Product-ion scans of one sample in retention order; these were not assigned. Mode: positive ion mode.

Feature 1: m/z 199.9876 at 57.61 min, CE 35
m/z, Intensity (%)
158.8620, 100

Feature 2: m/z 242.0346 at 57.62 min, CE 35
m/z, Intensity (%)
200.8311, 100
224.1117, 28
224.9909, 24
223.2733, 22
196.2216, 7
135.0847, 6
199.2219, 6
149.1655, 6
185.1433, 5
110.1163, 4
107.1210, 4
140.1679, 3
213.8403, 3
205.0728, 3
221.0515, 3
150.1283, 2
76.8950, 2
153.1128, 2
109.0440, 2

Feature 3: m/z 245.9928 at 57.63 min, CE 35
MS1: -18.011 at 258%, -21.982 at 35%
m/z, Intensity (%)
204.8628, 100
229.1395, 94
213.1143, 18
227.1296, 16
225.0566, 9
175.0430, 8
203.0178, 7
223.0777, 7
177.0966, 6
146.9451, 5
201.0971, 5
130.9120, 5
213.9342, 4
176.1153, 4
135.9660, 4
148.1491, 4
217.9892, 4
141.0763, 4
133.0165, 3
171.1230, 3
189.1011, 3
94.0317, 3

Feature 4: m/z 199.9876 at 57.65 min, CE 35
m/z, Intensity (%)
158.8732, 100

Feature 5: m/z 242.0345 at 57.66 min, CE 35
m/z, Intensity (%)
200.9406, 100
224.0646, 65
225.1119, 32
223.1318, 27
206.1332, 14
183.8732, 12
134.9731, 11
213.8750, 10
109.0040, 9
123.0285, 9
156.8884, 9
181.1726, 7
97.0651, 6
199.1545, 6
92.9668, 5
162.9848, 5
207.2164, 5
135.9533, 5
218.8201, 4
213.0874, 4
88.9161, 4
221.8084, 4

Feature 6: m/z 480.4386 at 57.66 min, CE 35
m/z, Intensity (%)
462.0294, 100
423.2229, 61
462.9817, 59
293.1220, 29
357.1651, 28
294.1340, 27
460.0501, 27
445.0149, 27
273.1885, 26
228.9849, 20
403.9442, 20
438.8941, 18
420.2538, 16
415.9641, 15
400.1433, 15
335.3164, 14
251.1866, 14
340.2074, 14
312.1343, 12
436.2000, 10
280.0687, 10
309.2782, 8

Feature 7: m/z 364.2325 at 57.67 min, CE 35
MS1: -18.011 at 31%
m/z, Intensity (%)
346.1967, 100
318.6754, 27
328.9419, 24
347.0746, 20
237.7269, 16
211.9588, 12
200.7855, 12
320.1181, 11
286.3062, 11
141.1415, 11
262.2195, 10
327.8067, 10
115.1284, 10
322.0342, 9
323.1255, 9
153.0403, 8
139.0458, 8
270.0659, 8
307.3362, 7
336.0363, 7
125.0244, 7
263.2268, 6

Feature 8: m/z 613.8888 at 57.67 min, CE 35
m/z, Intensity (%)
560.2589, 100
461.1856, 76
510.3558, 72
499.5536, 61
355.0459, 54
401.4141, 51
351.0235, 46
455.2681, 45
553.7957, 40
515.5715, 39
585.7834, 39
597.0396, 35
596.4169, 31
568.5164, 29
393.0112, 27
253.1246, 26
287.7320, 24
525.3062, 24
323.1337, 22
357.0209, 20
577.1648, 18

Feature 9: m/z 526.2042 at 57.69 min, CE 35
m/z, Intensity (%)
379.3558, 100
190.7712, 82
508.9609, 79
479.9738, 77
312.2419, 61
484.5588, 58
497.0989, 56
508.3223, 56
507.5060, 53
485.3813, 51
420.2400, 49
163.0879, 48
395.4250, 48
281.3134, 45
367.2883, 44
340.3978, 42
512.0170, 41
307.3390, 38
314.2193, 35
337.8928, 35
455.1885, 34
310.2092, 31

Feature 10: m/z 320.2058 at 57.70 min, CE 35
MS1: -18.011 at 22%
m/z, Intensity (%)
302.1914, 100
303.0122, 96
285.1085, 54
278.7516, 36
185.1271, 26
123.0166, 26
273.9220, 24
245.1429, 14
126.9634, 14
195.1006, 12
234.9839, 11
112.8577, 11
97.0370, 10
279.8907, 10
257.8837, 10
267.0624, 10
284.1440, 9
291.8922, 8
300.7711, 8
138.9856, 8
241.1689, 6
98.8641, 6

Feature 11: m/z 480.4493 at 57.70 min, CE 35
m/z, Intensity (%)
462.3596, 100
463.1696, 44
439.7079, 32
407.2173, 30
189.0950, 23
419.4002, 19
418.4441, 18
180.8853, 18
444.5323, 15
295.1313, 14
389.7392, 13
423.4499, 12
391.3960, 12
378.0179, 11
421.7829, 11
247.0003, 11
448.8588, 11
203.2350, 10
197.0241, 10
445.1423, 9
275.2626, 9
236.2416, 8

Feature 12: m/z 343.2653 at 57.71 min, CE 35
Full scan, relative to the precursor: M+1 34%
m/z, Intensity (%)
325.3052, 100
307.3131, 4
255.0440, 2
247.2228, 2

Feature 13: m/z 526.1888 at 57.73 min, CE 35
m/z, Intensity (%)
508.1943, 100
508.9875, 42
281.1765, 35
329.1880, 34
452.0820, 30
515.6116, 29
323.1348, 26
379.1198, 23
490.8576, 15
391.0620, 15
438.2600, 15
397.0609, 15
309.1663, 14
251.2872, 13
479.2018, 12
355.3441, 11
414.2019, 11
327.3160, 9
408.4471, 9
312.0508, 9
214.0842, 8
446.1406, 7

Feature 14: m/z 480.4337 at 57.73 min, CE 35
m/z, Intensity (%)
462.3412, 100
463.3334, 61
420.4491, 44
444.3916, 29
413.0773, 21
336.8218, 19
422.1722, 18
198.1025, 15
370.4475, 13
410.9030, 11
317.2637, 11
438.7525, 10
355.1540, 10
450.8689, 9
453.9828, 9
313.1784, 8
342.2343, 8
449.0921, 7
445.0539, 7
236.2479, 6
459.9403, 6
258.2539, 6

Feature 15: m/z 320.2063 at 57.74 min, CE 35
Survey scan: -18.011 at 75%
m/z, Intensity (%)
302.9693, 100
302.3289, 58
244.9807, 27
185.0883, 19
271.0380, 18
112.9728, 17
96.9965, 16
279.0787, 15
203.1415, 11
166.9977, 10
267.0833, 10
114.9558, 10
139.0117, 9
248.8907, 9
108.9869, 8
288.8239, 7
122.9195, 7
256.9764, 7
275.2117, 6
290.3283, 5
291.2282, 5
101.0718, 5

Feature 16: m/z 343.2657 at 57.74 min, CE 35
m/z, Intensity (%)
325.2188, 100
307.2726, 6
255.0560, 3
301.9738, 2
269.1310, 2

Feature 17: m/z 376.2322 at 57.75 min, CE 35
m/z, Intensity (%)
358.1764, 100
359.0526, 44
313.3137, 29
341.3853, 19
316.7776, 15
348.2039, 11
274.1901, 11
367.4227, 9
301.7483, 8
327.1980, 8
329.6988, 7
334.8189, 7
275.1850, 7
318.0700, 7
142.9780, 6
352.8839, 6
300.8774, 5
146.8879, 5
210.9822, 5
247.9715, 4
167.1429, 4
126.8398, 4

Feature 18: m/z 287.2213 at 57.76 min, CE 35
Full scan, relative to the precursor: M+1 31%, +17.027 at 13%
m/z, Intensity (%)
269.0439, 100
240.8637, 17
174.8744, 15
270.0384, 13
158.9138, 12
242.1601, 12
222.9307, 11
186.7802, 8
160.9854, 8
243.1387, 8
195.0035, 7
224.9589, 7
272.7219, 7
229.1409, 6
259.1079, 4
231.2292, 4
252.2664, 4
111.0364, 4
172.1561, 4
209.1066, 4
227.0815, 3
132.0797, 3

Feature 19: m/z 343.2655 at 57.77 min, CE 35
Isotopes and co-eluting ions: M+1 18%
m/z, Intensity (%)
325.3237, 100
324.6614, 6
307.3001, 4
302.0332, 3
296.8550, 2

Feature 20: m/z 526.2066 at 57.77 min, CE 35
m/z, Intensity (%)
508.9070, 100
483.5345, 96
470.8876, 75
278.3350, 69
490.6730, 54
507.7466, 52
498.5593, 51
484.7431, 46
467.4644, 37
295.2332, 35
434.0420, 31
385.2325, 30
496.3104, 27
309.3491, 26
276.9200, 25
151.0013, 23
428.3894, 20
482.3625, 17
454.8748, 15
506.0499, 12

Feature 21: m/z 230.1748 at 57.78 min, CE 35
m/z, Intensity (%)
212.1271, 100
213.0919, 2

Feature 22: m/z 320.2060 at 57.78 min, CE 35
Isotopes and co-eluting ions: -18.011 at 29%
m/z, Intensity (%)
302.2275, 100
302.9028, 100
284.9169, 54
185.0234, 22
271.3000, 19
122.9931, 16
112.9342, 15
278.8412, 15
243.0117, 13
226.9120, 12
126.9305, 11
155.1919, 9
249.2164, 8
270.1187, 7
136.9513, 7
234.9907, 7
164.9414, 6
96.9357, 6
267.2262, 6
138.9352, 5
284.2069, 5
178.9634, 5

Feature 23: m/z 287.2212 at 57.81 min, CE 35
m/z, Intensity (%)
269.1896, 100
174.9678, 36
251.1806, 24
187.1358, 21
225.0406, 17
217.1975, 17
241.0709, 13
259.3119, 12
270.3044, 12
255.2147, 11
124.9403, 10
230.9598, 9
94.9093, 9
188.9938, 9
163.1140, 8
199.2237, 8
215.0091, 7
212.9745, 6
123.0178, 6
222.0336, 6
258.0099, 6
202.0822, 6

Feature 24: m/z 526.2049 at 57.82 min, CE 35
m/z, Intensity (%)
508.4155, 100
491.1519, 33
484.7252, 29
420.4943, 26
417.4429, 21
480.4543, 19
451.3275, 19
293.1198, 18
489.8898, 17
453.2505, 16
509.3249, 16
473.1440, 16
380.2316, 15
515.0275, 14
457.2516, 13
466.9247, 13
424.3290, 12
322.9644, 10
252.1234, 9
343.2378, 8
189.2449, 8
291.1848, 7

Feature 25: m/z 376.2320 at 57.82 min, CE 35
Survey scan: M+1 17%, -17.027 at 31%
m/z, Intensity (%)
359.0623, 100
358.3264, 68
341.2448, 60
355.0765, 37
331.1396, 22
302.2840, 17
334.1225, 17
326.9447, 15
318.1930, 15
307.1632, 14
195.1759, 13
223.1516, 11
334.8049, 11
141.0535, 10
309.3164, 10
256.7998, 9
313.0881, 8
348.8065, 8
218.9804, 8
167.0147, 7
352.9643, 7
352.0288, 6

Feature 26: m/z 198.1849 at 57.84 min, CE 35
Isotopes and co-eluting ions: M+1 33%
m/z, Intensity (%)
82.9483, 100
96.8913, 88
121.0634, 55
106.8965, 55
81.0159, 52
94.9693, 51
69.0182, 49
92.9919, 41
111.0457, 40
128.0155, 29
99.8727, 28
180.0355, 27
114.0395, 26
79.0206, 25
71.9356, 23
125.1196, 21
181.0668, 18
109.0774, 17
66.9719, 16
86.0031, 16
135.0806, 14
70.9830, 12

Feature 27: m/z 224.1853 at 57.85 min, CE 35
m/z, Intensity (%)
207.0340, 100
182.8391, 92
208.0023, 22
200.7911, 5

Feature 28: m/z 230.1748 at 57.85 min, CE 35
m/z, Intensity (%)
212.0935, 100

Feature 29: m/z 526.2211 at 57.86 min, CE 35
m/z, Intensity (%)
508.1417, 100
452.3266, 41
437.0774, 41
490.6704, 29
382.2896, 23
456.6995, 23
515.5380, 23
438.1521, 20
466.3868, 20
280.2836, 19
479.9598, 17
484.3013, 15
272.2812, 14
353.9257, 13
491.3574, 13
499.4177, 13
431.2870, 11
447.3806, 11
182.0840, 10
318.0826, 10
395.3515, 9
473.8591, 9

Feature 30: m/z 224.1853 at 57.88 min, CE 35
m/z, Intensity (%)
207.1116, 100
182.9548, 86
208.1094, 21
200.8512, 4
178.0903, 2
210.0522, 2
165.0250, 2

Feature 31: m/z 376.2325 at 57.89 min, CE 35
m/z, Intensity (%)
358.2007, 100
359.1013, 69
340.8905, 61
331.2215, 37
293.6851, 24
194.9390, 22
222.0944, 20
326.8946, 19
230.9019, 19
298.7784, 15
313.2456, 14
135.0822, 14
351.1663, 14
345.0078, 14
137.1759, 13
251.0650, 13
316.2273, 12
221.1876, 11
115.0540, 11
168.8010, 10
263.2476, 10
304.2763, 10

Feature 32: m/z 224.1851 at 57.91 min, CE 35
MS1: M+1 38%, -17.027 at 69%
m/z, Intensity (%)
207.1340, 100
182.8698, 86
208.1063, 17
205.9729, 6
177.8069, 3
210.0416, 2

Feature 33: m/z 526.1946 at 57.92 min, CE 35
m/z, Intensity (%)
508.1403, 100
503.7585, 38
468.5031, 36
382.1745, 32
509.0774, 31
489.4492, 22
420.3724, 22
472.8494, 22
348.7292, 21
338.9438, 21
366.0316, 19
436.4223, 18
374.7999, 17
367.7893, 16
408.7092, 16
399.7983, 16
465.5692, 15
452.3365, 15
480.0934, 12
377.1337, 12
295.2164, 11
438.1980, 10

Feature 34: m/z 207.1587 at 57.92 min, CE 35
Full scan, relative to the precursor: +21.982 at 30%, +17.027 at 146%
m/z, Intensity (%)
151.0434, 100
133.0381, 53
145.0257, 33
88.9543, 21
189.1003, 9
190.9416, 4
149.0553, 3
165.8550, 2
163.0684, 2

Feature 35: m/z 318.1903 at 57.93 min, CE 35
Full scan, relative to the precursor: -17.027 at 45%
m/z, Intensity (%)
300.9977, 100
300.2518, 56
282.9378, 42
272.8633, 22
254.7330, 18
109.0208, 16
169.0598, 16
97.0298, 16
94.9569, 15
272.0540, 12
114.8950, 10
183.0219, 9
269.1447, 9
111.0207, 7
286.9422, 7
98.8909, 7
155.1250, 7
247.1882, 6
165.1487, 6
308.7880, 6
309.9041, 6
123.0248, 6

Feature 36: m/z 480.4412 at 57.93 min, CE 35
m/z, Intensity (%)
462.1520, 100
463.2137, 98
460.1103, 32
437.2740, 29
444.8687, 28
459.2737, 26
423.2675, 22
435.3939, 22
438.9986, 21
393.1691, 21
400.6823, 20
150.8984, 20
422.4430, 17
419.9953, 17
417.0921, 17
441.4040, 15
290.3005, 15
396.8495, 14
256.1044, 13
197.1596, 13
367.1942, 12
449.2221, 11

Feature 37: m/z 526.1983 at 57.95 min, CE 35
m/z, Intensity (%)
485.0259, 100
466.8528, 68
508.6070, 59
354.1967, 50
479.9553, 45
322.2048, 37
321.1755, 33
494.7244, 33
404.4713, 32
469.2045, 31
384.4116, 28
468.5472, 28
435.5071, 25
351.0017, 18
493.5165, 15

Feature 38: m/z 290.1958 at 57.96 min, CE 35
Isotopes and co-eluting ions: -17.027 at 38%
m/z, Intensity (%)
273.0692, 100
272.2458, 29
254.8524, 16
230.1108, 8
227.1342, 6
249.0377, 6
262.3224, 5
96.9933, 5
233.7787, 5
138.1298, 3
243.9804, 3
261.1390, 3
232.1697, 3
174.1519, 3
192.2339, 3
266.9873, 3
131.9135, 2
178.0201, 2
109.0704, 2
245.7361, 2

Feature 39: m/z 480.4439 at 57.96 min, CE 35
m/z, Intensity (%)
462.3991, 100
445.0818, 84
419.0685, 69
420.3532, 49
439.7974, 47
406.2787, 43
393.2028, 42
439.0102, 33
345.1307, 30
309.1101, 25
435.4253, 25
293.3099, 25
463.2268, 25
367.1545, 24
437.0772, 21
430.8938, 20
451.4821, 20
253.1140, 20
384.8243, 19
443.9013, 19
319.1747, 15
350.2496, 15

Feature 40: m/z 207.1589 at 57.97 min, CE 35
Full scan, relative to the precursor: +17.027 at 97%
m/z, Intensity (%)
151.0845, 100
132.9451, 54
145.0425, 38
88.9566, 20
189.1431, 9
191.0579, 4
166.0391, 3
161.0156, 2

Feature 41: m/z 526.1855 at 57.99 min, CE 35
m/z, Intensity (%)
490.1894, 100
508.5451, 91
467.2830, 83
437.9963, 74
499.9852, 69
415.7090, 69
491.2322, 45
280.2404, 40
381.3040, 31
237.1441, 29
507.5311, 29
252.9910, 29
374.3321, 27
429.8987, 26
468.3193, 22
482.4167, 22
393.0693, 21
377.2610, 21
383.0142, 21
224.0312, 18
235.2198, 18
423.2967, 18

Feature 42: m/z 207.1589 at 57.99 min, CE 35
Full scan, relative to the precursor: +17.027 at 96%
m/z, Intensity (%)
151.0984, 100
132.9807, 48
145.0563, 32
88.9616, 22
189.1547, 9
190.9698, 4
165.0328, 3
179.0510, 3
165.8969, 2
106.9122, 2

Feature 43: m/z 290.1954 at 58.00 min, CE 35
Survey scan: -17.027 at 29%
m/z, Intensity (%)
272.9219, 100
226.7954, 28
272.0980, 17
168.9051, 8
281.7467, 7
214.0460, 6
281.0632, 6
246.1482, 5
219.2072, 4
248.0538, 4
192.8632, 4
245.0854, 3
108.0074, 3
136.9539, 3
248.9201, 3
267.0378, 3
260.2326, 3
167.1923, 3
255.2460, 2
191.1950, 2

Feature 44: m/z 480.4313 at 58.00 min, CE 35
m/z, Intensity (%)
462.2108, 100
393.1956, 30
407.2146, 26
463.1517, 26
435.3014, 22
438.9757, 22
427.1761, 21
423.0237, 18
379.1742, 14
306.2253, 14
465.1940, 13
444.0211, 13
398.4790, 12
272.1940, 12
208.9992, 12
325.0670, 12
158.8194, 11
367.2877, 10
434.2626, 9
281.9960, 9
208.1021, 9
380.0516, 9

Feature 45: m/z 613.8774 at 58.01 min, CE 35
m/z, Intensity (%)
595.7193, 100
595.1050, 92
411.2716, 87
381.1857, 76
596.7374, 71
365.1953, 69
539.2772, 58
511.3337, 44
477.0428, 40
209.0609, 37
410.1482, 35
441.2884, 31
560.1142, 29
567.5499, 26
337.2245, 24
553.2955, 24
371.0664, 24
496.2087, 24
467.0711, 20
195.7638, 19
525.2360, 18
421.4211, 16

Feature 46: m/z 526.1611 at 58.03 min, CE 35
m/z, Intensity (%)
508.0147, 100
353.2190, 99
466.1511, 24
503.0638, 24
508.8233, 23
339.3401, 23
356.0419, 22
484.8017, 21
393.3185, 19
379.4055, 19
464.1855, 18
479.1330, 17
405.4597, 16
342.7117, 15
367.9984, 10
311.3149, 9
201.1579, 8
257.0539, 7
354.3112, 5

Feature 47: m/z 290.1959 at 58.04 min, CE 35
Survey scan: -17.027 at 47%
m/z, Intensity (%)
273.0866, 100
272.1603, 24
227.0910, 18
254.7722, 12
168.9987, 9
259.0675, 6
241.1044, 6
248.8732, 5
281.7476, 4
129.8881, 4
267.0411, 4
175.8654, 3
145.1325, 3
238.1019, 3
213.0608, 3
121.0638, 3
188.9590, 3
263.1046, 3
161.9785, 3
154.9861, 2
169.9729, 2
139.8504, 2

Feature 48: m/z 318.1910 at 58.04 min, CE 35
m/z, Intensity (%)
300.9601, 100
300.0907, 67
156.8778, 45
282.9233, 41
272.9375, 23
97.0028, 21
108.9718, 18
254.8247, 17
169.0416, 15
115.0442, 14
182.9826, 14
98.9532, 14
165.0492, 12
95.0778, 12
266.9671, 11
100.9735, 10
286.9759, 8
240.8814, 8
123.1335, 7
251.2135, 7
125.1621, 7
202.9947, 6

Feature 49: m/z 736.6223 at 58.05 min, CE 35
m/z, Intensity (%)
718.5865, 100
719.4036, 59
686.4279, 47
663.2933, 44
702.2540, 29
339.3711, 28
678.1394, 28
644.0325, 27
425.4128, 24
692.3550, 20
632.4483, 18
319.2015, 14
700.2802, 14
616.5429, 14
437.2231, 13
685.2246, 7

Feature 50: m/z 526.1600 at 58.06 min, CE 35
m/z, Intensity (%)
507.3979, 100
481.9745, 79
465.4169, 65
208.8632, 58
509.0247, 55
438.0557, 37
466.5035, 36
503.0972, 31
452.3611, 26
289.2744, 19
437.4388, 18
428.2892, 17
293.1235, 16
426.3119, 15
292.0923, 15
364.3458, 14
199.2039, 13
395.9066, 11
480.9082, 11
324.0621, 11
498.1609, 9
372.3527, 8

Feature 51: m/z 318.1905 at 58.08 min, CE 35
m/z, Intensity (%)
300.8675, 100
300.0688, 56
282.8705, 26
272.9866, 19
98.9828, 18
96.9854, 18
203.1009, 17
169.0289, 14
108.9809, 13
272.3016, 11
254.9675, 11
115.0087, 11
241.0148, 10
268.6991, 9
142.9450, 9
165.0658, 8
214.7802, 8
101.0795, 6
267.1164, 6
262.0094, 6
184.8827, 6
125.0641, 6

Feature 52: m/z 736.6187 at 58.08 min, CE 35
m/z, Intensity (%)
691.1932, 100
432.9659, 71
294.0212, 64
682.3946, 61
680.7000, 57
630.5371, 54
479.4662, 52
374.9977, 52
502.3401, 51
705.8524, 46
444.1664, 38
718.0421, 37
718.9177, 32
608.0659, 30
306.9919, 26

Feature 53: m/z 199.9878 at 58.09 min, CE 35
m/z, Intensity (%)
158.8674, 100
96.9431, 5
183.0073, 4
182.0106, 4
97.9734, 4
83.0244, 4
83.9920, 3
72.0003, 2
180.8896, 2
122.0674, 2

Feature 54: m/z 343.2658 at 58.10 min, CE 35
m/z, Intensity (%)
325.2420, 100
297.3250, 2

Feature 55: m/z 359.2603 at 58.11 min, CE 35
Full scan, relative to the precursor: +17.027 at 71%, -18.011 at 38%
m/z, Intensity (%)
341.3640, 100
323.1453, 22
340.7382, 10
312.9784, 9
211.0711, 6
342.2478, 6
298.2784, 6
327.3156, 5
173.1096, 4
247.2070, 4
264.2304, 3
332.0520, 3
255.0068, 3
325.1959, 3
271.3119, 2
192.1779, 2
261.2322, 2
331.2279, 2
245.2389, 2
227.0490, 2
207.7752, 2
197.0078, 2

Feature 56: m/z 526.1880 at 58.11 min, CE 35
m/z, Intensity (%)
508.3553, 100
507.3336, 42
437.9464, 41
424.2672, 35
204.9494, 34
309.1920, 30
224.2377, 29
496.4839, 20
258.7734, 20
395.2374, 19
501.9852, 18
467.4811, 18
497.3635, 17
340.0667, 16
313.2219, 13
381.3107, 11
436.1100, 10
506.2772, 10

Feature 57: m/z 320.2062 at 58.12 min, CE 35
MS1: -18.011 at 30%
m/z, Intensity (%)
303.0159, 100
284.7964, 57
302.2388, 41
278.9641, 15
270.9964, 14
124.9683, 14
113.0159, 11
123.1295, 11
185.0914, 10
256.8045, 9
99.1202, 9
96.9498, 8
273.9892, 8
288.9697, 7
139.0745, 7
275.0474, 6
244.8150, 6
173.0967, 6
215.1888, 6
157.1519, 6
195.2002, 5
141.0311, 5

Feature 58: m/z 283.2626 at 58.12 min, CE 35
m/z, Intensity (%)
265.1860, 100
247.2948, 41
94.9265, 21
108.9600, 15
149.0907, 14
120.9418, 13
135.1186, 13
97.0157, 10
177.2293, 9
267.1946, 8
225.0051, 8
123.1226, 8
165.0769, 8
240.9526, 7
209.0243, 7
81.0677, 7
241.9390, 6
155.1221, 6
195.1461, 6
163.1663, 5
184.9710, 5
107.0808, 5

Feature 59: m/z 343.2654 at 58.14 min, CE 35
m/z, Intensity (%)
325.3047, 100
307.2578, 4

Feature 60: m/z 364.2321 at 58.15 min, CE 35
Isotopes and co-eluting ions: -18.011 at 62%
m/z, Intensity (%)
346.7589, 100
346.1262, 70
322.3913, 30
328.3079, 27
306.0985, 24
318.3104, 16
333.0745, 14
213.0954, 13
314.9603, 13
183.1441, 11
292.2782, 11
299.9341, 10
240.9121, 8
138.8631, 8
286.1021, 7
304.2893, 7
240.1205, 7
214.8323, 6
277.2037, 6
155.9208, 6
276.1995, 6
323.0246, 5

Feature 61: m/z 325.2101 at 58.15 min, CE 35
m/z, Intensity (%)
269.2277, 100
268.1570, 49
307.2533, 12
213.0947, 4
266.9916, 3
279.0564, 2
193.0081, 2
282.9916, 2
212.0897, 2
283.8824, 2

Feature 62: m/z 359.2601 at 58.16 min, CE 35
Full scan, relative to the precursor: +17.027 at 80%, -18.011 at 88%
m/z, Intensity (%)
341.1473, 100
323.2761, 15
305.2402, 11
313.1287, 8
342.3977, 7
316.1608, 7
350.2200, 4
275.0395, 4
137.0708, 4
261.1949, 4
287.1329, 3
148.1169, 3
186.1336, 3
324.3359, 3
210.9391, 2

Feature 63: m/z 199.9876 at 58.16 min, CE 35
m/z, Intensity (%)
158.8786, 100
110.9746, 6
182.0982, 4
181.0697, 3
183.0638, 3
98.0439, 3
164.1654, 2
95.1048, 2
99.9787, 2
122.1011, 2

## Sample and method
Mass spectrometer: LTQ-FT (Thermo Fisher Scientific)
Sample: blank or medium control
Study: LC-MS analysis of parsley
